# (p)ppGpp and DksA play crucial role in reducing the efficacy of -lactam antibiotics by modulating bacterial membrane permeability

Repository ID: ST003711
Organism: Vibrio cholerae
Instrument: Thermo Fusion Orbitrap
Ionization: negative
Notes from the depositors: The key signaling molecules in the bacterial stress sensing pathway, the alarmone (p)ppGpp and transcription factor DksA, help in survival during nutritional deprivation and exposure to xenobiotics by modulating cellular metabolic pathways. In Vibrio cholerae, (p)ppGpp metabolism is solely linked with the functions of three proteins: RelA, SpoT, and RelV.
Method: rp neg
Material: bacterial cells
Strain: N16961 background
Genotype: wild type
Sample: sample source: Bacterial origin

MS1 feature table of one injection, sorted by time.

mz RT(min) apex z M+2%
94.995 11.37 1.3e4 - -
286.996 11.37 1.2e4 - -
369.035 11.37 1.1e4 - -
200.998 11.37 1.0e4 - -
451.002 11.37 9.7e3 - -
775.544 11.37 9.6e3 - -
288.992 11.37 9.3e3 - -
306.999 11.37 8.6e3 - -
777.504 11.37 8.4e3 - -
756.470 11.37 8.1e3 - -
437.003 11.37 8.1e3 - -
535.001 11.37 7.6e3 - -
615.008 11.37 7.5e3 - -
337.010 11.37 7.3e3 - -
497.005 11.37 7.3e3 - -
481.012 11.37 7.3e3 - -
158.082 11.37 6.9e3 - -
511.001 11.37 6.2e3 - -
365.024 11.37 5.5e3 - -
579.008 11.37 5.1e3 - -
525.017 11.37 4.8e3 - -
409.236 11.39 3.3e4 - -
688.494 11.39 2.8e4 1 -
146.923 11.39 2.0e4 - -
319.003 11.39 1.1e4 - -
401.006 11.39 1.1e4 - -
253.145 11.39 9.8e3 - -
206.989 11.39 9.7e3 - -
449.023 11.39 8.8e3 - -
188.998 11.39 8.0e3 - -
227.011 11.39 7.6e3 - -
563.032 11.39 7.2e3 - -
553.011 11.39 6.9e3 - -
579.027 11.39 6.2e3 - -
890.439 11.39 5.9e3 - -
186.999 11.39 5.8e3 - -
548.999 11.39 5.8e3 - -
759.518 11.42 2.5e4 1 -
405.017 11.42 2.0e4 - -
405.193 11.42 1.9e4 - -
251.093 11.42 1.3e4 - -
268.986 11.42 1.3e4 - -
704.488 11.42 1.2e4 - -
320.998 11.42 1.2e4 - -
351.009 11.42 1.2e4 - -
102.932 11.42 9.0e3 - -
517.011 11.42 8.6e3 - -
204.993 11.42 8.0e3 - -
415.021 11.42 5.9e3 - -
309.244 11.45 3.0e4 - -
729.452 11.45 3.0e4 - -
619.248 11.45 2.1e4 - -
191.014 11.45 1.3e4 - -
339.254 11.45 1.3e4 - -
501.036 11.45 1.0e4 - -
816.435 11.45 9.1e3 - -
383.015 11.45 9.1e3 - -
500.999 11.45 8.5e3 - -
269.212 11.45 8.2e3 - -
348.993 11.45 7.3e3 - -
231.006 11.45 7.1e3 - -
533.005 11.45 6.7e3 - -
317.003 11.45 6.0e3 - -
413.005 11.45 5.9e3 - -
139.076 11.48 1.4e4 - -
250.995 11.48 1.4e4 - -
353.004 11.48 1.3e4 - -
744.483 11.48 9.6e3 - -
287.033 11.48 8.3e3 - -
353.216 11.51 2.8e4 - -
131.035 11.51 7.8e3 - -
317.023 11.51 6.8e3 - -
543.163 11.54 2.1e4 - -
745.558 11.54 1.9e4 - -
796.436 11.54 1.6e4 1 -
409.183 11.54 1.2e4 - -
718.420 11.54 1.0e4 - -
790.419 11.54 9.8e3 - -
180.989 11.57 1.9e4 - -
212.996 11.57 1.4e4 - -
453.180 11.57 1.1e4 - -
340.869 11.57 1.1e4 - -
118.927 11.57 1.1e4 - -
387.115 11.57 1.1e4 - -
148.919 11.57 7.9e3 - -
432.992 11.57 6.8e3 - -
133.008 11.57 6.0e3 - -
303.200 11.60 3.1e4 - -
465.305 11.60 1.3e4 - -
300.992 11.60 1.2e4 - -
141.056 11.60 1.2e4 - -
730.540 11.60 1.2e4 - -
342.208 11.60 9.6e3 - -
816.510 11.60 8.7e3 - -
354.219 11.60 6.9e3 - -
852.498 11.60 6.9e3 - -
208.984 11.60 6.8e3 - -
343.202 11.60 6.8e3 - -
611.150 11.60 6.1e3 - -
591.413 11.63 3.2e4 - -
